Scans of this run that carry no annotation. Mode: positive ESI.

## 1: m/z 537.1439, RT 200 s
129.0997 7
177.0240 8
195.0356 6
205.0153 58
206.0198 11
223.0272 100
224.0301 11
241.0375 70
242.0415 10
259.0491 10
371.0807 68
372.0829 20
373.0831 6
389.0948 15

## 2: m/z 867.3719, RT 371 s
211.0579 2
263.1257 2
313.2752 2
437.1941 8
437.2806 2
438.2020 2
453.1685 100
453.3801 2
454.1705 32
454.4515 2
455.1686 12
499.2484 2
603.5236 2
604.5348 3

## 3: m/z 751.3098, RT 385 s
66.0434 4
337.1031 24
337.1940 4
337.2391 6
338.1093 12
339.2549 4
339.2856 5
363.2502 5
431.1543 4
433.2950 4
437.1944 100
438.1970 29
439.2048 5
648.8907 4

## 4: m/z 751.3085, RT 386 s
184.0716 12
303.1120 8
335.1763 8
335.2313 13
337.1053 39
337.2417 20
437.1938 100
437.2498 11
437.2845 9
437.3302 8
438.1958 26
439.2025 8
635.3008 8
637.4119 8

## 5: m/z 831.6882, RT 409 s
177.1159 11
184.0728 100
185.0734 10
196.1435 10
283.0170 16
308.2427 12
371.1601 16
416.2528 12
502.2975 12
518.3221 14
518.4247 10
519.3257 13
551.4993 16
831.6891 15

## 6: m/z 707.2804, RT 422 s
142.9571 10
151.1083 10
164.9182 9
184.0712 12
259.0207 9
290.1014 9
300.8644 10
309.1334 8
322.2536 9
341.2966 12
365.1387 100
366.1410 21
408.1773 9
565.5325 9

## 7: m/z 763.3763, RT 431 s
146.9777 12
184.0721 100
185.0755 26
186.0835 13
235.2465 7
321.1402 17
365.1335 21
398.9167 9
420.2363 8
421.2313 94
422.2360 18
482.3264 8
483.3289 10
760.5801 10

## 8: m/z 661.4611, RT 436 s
133.0842 12
177.1082 9
243.1540 6
307.2004 5
319.2217 8
320.1946 6
321.2383 6
363.2378 5
364.2835 11
365.1350 100
366.1373 31
367.1417 6
412.7769 5
658.3793 5

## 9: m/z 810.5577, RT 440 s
121.0857 10
124.9928 11
177.1113 21
184.0712 100
191.0987 11
200.1282 12
233.0874 11
253.1448 12
291.2348 26
371.2809 11
476.9753 12
495.1840 11
516.1334 11
551.5294 11

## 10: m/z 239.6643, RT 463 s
86.0668 30
91.0518 32
108.0831 24
129.0581 29
133.0596 25
149.0676 25
151.0888 28
182.0967 25
189.1006 25
196.1010 50
204.1175 100
211.1213 25
218.1344 91
225.1442 26

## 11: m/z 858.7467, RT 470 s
164.9310 11
184.0731 27
204.0892 20
283.1221 13
321.2401 40
406.8253 11
532.3946 11
560.4987 100
561.5031 28
561.5972 13
565.2161 12
588.3446 13
601.5164 13
603.5377 12

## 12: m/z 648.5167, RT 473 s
184.0737 21
185.0709 5
264.2668 9
282.2763 5
304.2607 30
305.2655 5
321.2413 16
322.2424 6
347.2526 6
349.1801 8
349.2328 16
349.2690 7
350.2668 100
351.2695 26

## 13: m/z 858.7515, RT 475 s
184.0735 37
283.0240 19
284.8638 13
290.2299 17
292.2773 13
321.2408 59
343.2824 14
369.1423 14
395.3520 15
560.4982 100
561.5087 44
562.4993 17
676.6340 13
855.6745 19

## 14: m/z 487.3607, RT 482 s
118.0881 9
121.0661 9
187.0943 11
189.0789 12
207.2232 9
211.1418 10
245.1639 12
260.1325 10
263.2309 8
297.1595 10
305.2424 10
369.3303 9
413.2863 10
487.3608 100

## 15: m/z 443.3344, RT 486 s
85.9857 17
112.1085 16
117.0534 19
135.1152 15
139.1093 14
147.1121 14
190.1188 15
201.1474 14
265.2451 14
305.1935 14
367.1252 15
377.2722 14
399.2552 19
443.3342 100

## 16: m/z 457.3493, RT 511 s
86.0940 8
109.0979 7
112.1062 7
144.0802 7
145.0800 7
174.1476 10
175.1608 7
191.1009 7
228.0991 9
250.9801 10
325.3122 7
384.3661 7
438.3371 9
457.3499 100

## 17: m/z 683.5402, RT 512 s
140.0663 3
166.1001 3
183.1235 3
194.1190 3
258.3042 3
274.1761 3
305.2396 3
351.2500 23
352.2563 5
353.2668 100
354.2685 19
355.2681 4
373.2667 3
397.2511 3

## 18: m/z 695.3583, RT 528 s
307.1905 8
370.2326 8
379.7556 8
393.0884 11
470.1197 8
481.4142 8
525.1807 11
526.1966 13
551.5064 11
581.2442 100
582.2476 44
637.3077 75
638.3029 47
659.2907 60

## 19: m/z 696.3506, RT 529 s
101.0707 17
184.0740 21
186.0759 14
187.0424 17
223.1027 15
309.2875 14
349.2641 15
509.4622 21
551.5023 18
552.5339 17
581.2451 31
637.3072 41
637.4379 14
659.2843 100

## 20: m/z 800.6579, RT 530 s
124.9985 4
184.0720 100
185.0750 5
247.2420 3
252.2660 7
264.2693 11
265.2723 5
282.2816 4
283.9979 4
590.5835 3
602.5825 11
603.5825 4
620.5945 7
621.6002 8

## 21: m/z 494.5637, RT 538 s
82.0735 10
140.0663 9
144.0740 11
157.9103 8
180.0806 10
184.0701 10
201.0204 8
211.1703 10
241.2760 8
283.2672 8
303.2724 8
465.4445 11
492.3917 9
494.5669 100

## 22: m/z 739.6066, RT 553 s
121.0998 2
184.0720 18
185.0738 6
186.0760 4
341.3108 3
377.2646 4
378.2998 3
379.2812 3
380.7593 2
381.2989 100
382.3016 23
409.2591 3
599.5075 7
600.5038 3

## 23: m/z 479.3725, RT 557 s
89.0580 23
109.1003 24
121.0989 24
135.1153 49
195.1069 25
254.2825 100
282.3203 33
283.1526 28
291.0812 26
422.2368 24
461.4072 25
464.5197 34
477.3440 56
479.3736 43

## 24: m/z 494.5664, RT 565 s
83.0834 5
101.0729 5
104.0582 5
166.0972 7
179.1377 5
205.0083 5
216.1184 5
242.2466 5
255.1293 5
258.2759 9
294.2469 5
317.2562 6
447.2592 6
494.5674 100

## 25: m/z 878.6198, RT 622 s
184.0670 27
185.0757 21
252.2705 18
257.2069 23
264.2679 58
305.9817 16
506.4975 35
518.4931 60
519.4932 33
520.5171 19
536.5035 100
537.5048 39
698.5503 33
860.6072 33

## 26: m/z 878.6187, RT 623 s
121.0988 20
184.0742 32
257.1752 21
264.2679 53
305.9792 26
506.4924 23
518.4901 67
519.4955 27
521.5009 28
536.5043 100
537.5074 35
603.5374 24
698.5500 31
861.6112 29

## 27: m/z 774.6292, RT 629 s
86.0942 5
124.9959 9
146.9807 8
166.0942 5
184.0722 100
185.0759 8
264.2675 6
339.2937 7
629.5459 6
633.3471 6
634.5903 7
635.5802 5
740.4886 5
774.6321 8

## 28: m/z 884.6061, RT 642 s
116.0705 12
132.1007 10
184.0707 15
229.2191 11
283.0221 11
305.9839 32
306.9806 24
566.5598 11
615.2515 11
625.5116 10
639.7339 11
692.4208 11
882.4780 10
884.6098 100

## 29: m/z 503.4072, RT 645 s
101.0587 37
123.1197 37
137.1026 38
167.0876 30
210.1087 33
214.1882 31
457.3969 55
476.5107 32
478.2523 32
500.4196 43
500.5228 34
501.4338 54
501.4724 40
501.5254 100

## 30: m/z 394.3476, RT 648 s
97.0563 10
107.0829 10
109.0988 9
110.0656 10
124.0897 12
134.0961 29
135.0994 10
175.1084 9
179.7819 10
185.0763 10
354.1919 10
379.3246 10
392.3262 12
394.3503 100

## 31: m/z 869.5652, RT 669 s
103.0750 7
150.0636 10
165.0484 8
165.1126 15
166.0972 11
203.0887 7
204.1193 12
207.1228 100
208.1080 19
209.1049 8
210.1778 7
211.1327 9
309.2697 11
653.6795 6

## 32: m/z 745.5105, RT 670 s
83.0559 17
85.0746 22
95.0886 16
184.0740 100
495.2673 26
551.3296 22
603.5372 43
604.5437 31
605.5483 30
607.3939 24
608.3920 15
663.4578 33
664.4596 30
686.4241 16

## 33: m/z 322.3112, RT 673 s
97.0527 14
98.9794 13
110.0572 25
137.0028 14
181.1765 13
191.1429 17
203.1062 15
216.0750 13
226.1000 13
251.1202 12
266.1393 13
275.2380 12
294.3190 14
322.3089 100

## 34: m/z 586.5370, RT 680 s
165.1200 4
177.1425 5
179.1855 5
307.3085 33
308.2952 100
309.2948 21
309.3476 4
325.3205 24
326.3265 11
381.1351 4
417.2839 4
467.4117 4
584.6082 6
586.5370 5

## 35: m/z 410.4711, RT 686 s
86.0948 15
95.0833 14
101.0730 15
105.1055 14
137.1333 22
177.1616 14
184.0752 14
186.2255 14
214.2552 22
240.1358 13
280.1906 15
284.3150 13
408.3636 16
410.4735 100

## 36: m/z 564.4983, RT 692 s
111.1131 21
165.1275 21
282.2800 100
283.2816 15
299.3024 18
308.2943 44
310.3099 35
311.3108 24
325.3241 18
503.4447 20
519.4781 34
520.5767 14
548.4853 13
562.5239 15

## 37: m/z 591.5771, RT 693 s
282.2783 7
291.2291 7
307.3106 26
308.2961 100
309.2975 29
309.3308 14
310.3108 9
311.3184 7
325.3212 33
326.3258 16
588.4924 14
588.5563 7
589.4869 12
591.5695 14

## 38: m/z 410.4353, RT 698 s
136.1242 32
137.0930 32
159.0838 32
208.1249 34
214.0976 35
214.2547 32
224.2319 35
238.1212 35
242.2897 32
278.1334 37
284.2888 52
355.2587 32
408.3134 50
410.4365 100

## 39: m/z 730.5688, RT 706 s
101.0646 8
184.0178 9
184.0734 100
195.1009 8
227.1977 9
264.2655 9
308.1694 9
339.2886 19
391.2797 8
392.2933 11
416.2001 9
587.5366 10
589.5163 15
591.5723 19

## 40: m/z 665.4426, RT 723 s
95.0826 16
264.2675 100
265.2711 20
278.2778 12
282.2781 37
311.2900 12
439.2196 11
495.2612 16
607.3883 15
630.5950 13
648.6237 13
662.6144 12
663.5240 13
663.7465 15

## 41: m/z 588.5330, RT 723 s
121.0636 13
306.2755 16
307.2783 13
307.3065 26
308.2948 100
309.2994 31
310.3139 16
323.3008 25
325.3217 35
431.4595 18
529.4197 20
531.4758 21
532.4382 12
588.5367 50

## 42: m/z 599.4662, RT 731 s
84.0867 17
85.1015 18
101.0708 18
105.0686 15
110.0304 16
139.1517 15
163.0653 16
248.3082 16
249.1865 16
252.2675 27
285.2907 16
487.4912 16
597.6130 22
599.4712 100

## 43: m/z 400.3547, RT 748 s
86.1000 15
103.0508 13
111.0732 13
123.1152 14
124.0897 14
175.1585 14
186.1002 15
215.1638 14
255.1388 17
283.2637 21
352.4063 18
357.3154 15
398.3039 13
400.3592 100

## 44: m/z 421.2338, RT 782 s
88.0728 97
95.0845 46
115.0744 53
124.0842 47
151.0691 49
161.0960 43
200.1994 100
207.1054 48
209.1127 77
256.2600 68
281.1152 41
363.3675 42
419.3338 43
421.2313 46

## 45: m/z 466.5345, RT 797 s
95.0072 15
140.9867 13
165.0049 13
173.1415 17
175.1114 15
184.0724 19
190.0999 16
215.2575 14
218.0341 14
242.2840 14
318.9229 13
320.1843 14
339.1340 13
466.5351 100

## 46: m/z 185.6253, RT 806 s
83.0578 22
84.0864 16
84.9414 20
84.9547 22
98.9600 52
99.9667 29
116.9701 100
117.9801 40
118.9669 51
119.9739 22
124.0844 26
126.9654 95
127.9697 19
172.0909 23

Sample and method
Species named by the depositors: Pseudomonas aeruginosa group
Instrument: maXis
Study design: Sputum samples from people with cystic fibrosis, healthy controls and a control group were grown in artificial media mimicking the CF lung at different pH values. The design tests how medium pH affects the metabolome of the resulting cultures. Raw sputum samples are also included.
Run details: material: sputum culture in artificial CF medium; setting: pH 6.5; health: cystic fibrosis
Title: WinCF pH Experiments
